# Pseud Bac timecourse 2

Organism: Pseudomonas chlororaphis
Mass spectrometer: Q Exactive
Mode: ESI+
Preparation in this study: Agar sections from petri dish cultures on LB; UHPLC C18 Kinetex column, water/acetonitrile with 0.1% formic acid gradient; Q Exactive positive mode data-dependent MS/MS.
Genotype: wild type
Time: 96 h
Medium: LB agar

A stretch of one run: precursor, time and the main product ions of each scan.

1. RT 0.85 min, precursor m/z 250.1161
84.081,3; 86.097,14; 99.044,4; 152.057,78; 175.119,6; 250.116,100

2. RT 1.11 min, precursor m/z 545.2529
86.097,31; 133.061,7; 213.087,13; 215.139,8; 230.114,100

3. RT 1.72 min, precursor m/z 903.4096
229.155,14; 237.121,22; 326.207,18; 350.132,17; 378.128,16; 449.199,76; 477.195,100

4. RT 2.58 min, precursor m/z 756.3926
292.127,2; 336.153,3; 435.219,2; 459.222,4; 545.281,2; 546.281,5; 556.275,12; 595.322,8; 611.318,3; 613.296,6; 639.314,2; 657.322,25; 712.368,2; 756.391,100

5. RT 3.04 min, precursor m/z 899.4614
347.205,6; 404.156,41; 446.272,10; 503.222,6; 855.273,5; 855.434,100; 899.460,99

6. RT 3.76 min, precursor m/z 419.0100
289.009,100; 300.000,6; 301.008,5; 307.020,17; 321.000,13; 333.989,56

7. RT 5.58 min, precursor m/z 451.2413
139.075,2; 237.185,40; 451.245,100

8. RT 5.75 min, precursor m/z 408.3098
81.019,100; 94.026,53; 108.042,11; 113.008,10; 122.057,11; 136.073,15; 150.089,14; 164.105,21; 178.120,20; 192.136,17; 206.151,16; 236.162,28; 250.178,95; 266.172,20

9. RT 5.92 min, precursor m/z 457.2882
190.032,100; 207.059,23; 457.288,42

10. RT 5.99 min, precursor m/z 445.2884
190.032,100; 207.059,26; 445.288,50

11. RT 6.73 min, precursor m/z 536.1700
91.058,9; 149.045,13; 167.056,24; 239.095,9; 281.051,12; 299.062,100; 344.978,14; 359.028,9; 415.038,11

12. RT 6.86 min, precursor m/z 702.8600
90.977,39; 158.964,51; 226.952,100; 227.201,5; 362.927,18; 430.916,5

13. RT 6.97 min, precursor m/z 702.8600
90.977,43; 158.964,61; 226.952,100; 227.202,6; 294.938,6; 362.927,21; 430.914,5

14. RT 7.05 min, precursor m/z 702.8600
90.977,38; 158.964,49; 226.952,100; 227.201,4; 362.926,18

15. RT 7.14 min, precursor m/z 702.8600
90.977,41; 158.964,56; 226.952,100; 227.201,5; 294.939,5; 362.926,19

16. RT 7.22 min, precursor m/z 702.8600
90.977,37; 158.964,48; 226.952,100; 294.939,5; 362.927,17; 430.912,4

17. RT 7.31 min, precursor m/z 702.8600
90.977,42; 158.964,53; 226.952,100; 227.201,5; 294.938,6; 362.927,20

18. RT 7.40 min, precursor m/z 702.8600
90.977,47; 158.964,57; 226.952,100; 227.200,5; 294.939,6; 362.926,20; 430.916,5

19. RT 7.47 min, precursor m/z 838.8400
90.977,30; 158.964,49; 226.952,100; 362.926,25; 430.912,20

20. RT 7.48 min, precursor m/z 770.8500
90.977,39; 158.964,49; 226.952,100; 283.261,7; 311.294,7; 362.927,22; 430.912,9

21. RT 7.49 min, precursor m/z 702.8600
90.977,34; 158.964,51; 226.952,100; 227.201,6; 294.939,5; 362.926,17; 430.916,6

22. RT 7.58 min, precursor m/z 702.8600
90.977,40; 158.964,62; 226.951,100; 294.938,6; 362.926,19; 430.912,6

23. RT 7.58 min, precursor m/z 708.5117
200.953,12; 327.077,17; 336.929,4; 383.140,31; 439.204,63; 495.266,100; 495.338,5; 551.329,46; 607.389,66; 663.453,46; 700.090,5

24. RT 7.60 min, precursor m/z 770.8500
90.977,31; 158.964,43; 226.952,100; 362.927,17; 430.914,8

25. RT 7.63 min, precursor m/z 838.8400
90.977,35; 158.964,50; 226.952,100; 294.940,5; 362.926,27; 430.913,20

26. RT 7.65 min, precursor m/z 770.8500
90.977,39; 158.964,52; 226.951,100; 362.926,23; 430.913,10

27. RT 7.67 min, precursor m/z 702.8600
90.977,41; 158.964,62; 226.952,100; 362.925,21; 430.914,8

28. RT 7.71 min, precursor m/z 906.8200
90.977,28; 158.964,42; 226.952,100; 294.938,5; 362.927,25; 430.914,18

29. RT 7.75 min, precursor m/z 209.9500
84.960,32; 85.963,8; 86.956,100; 86.964,62; 104.966,7; 127.982,21; 127.991,7; 145.000,7; 145.964,10; 145.992,27; 146.002,17; 146.030,21; 168.076,6; 192.102,10
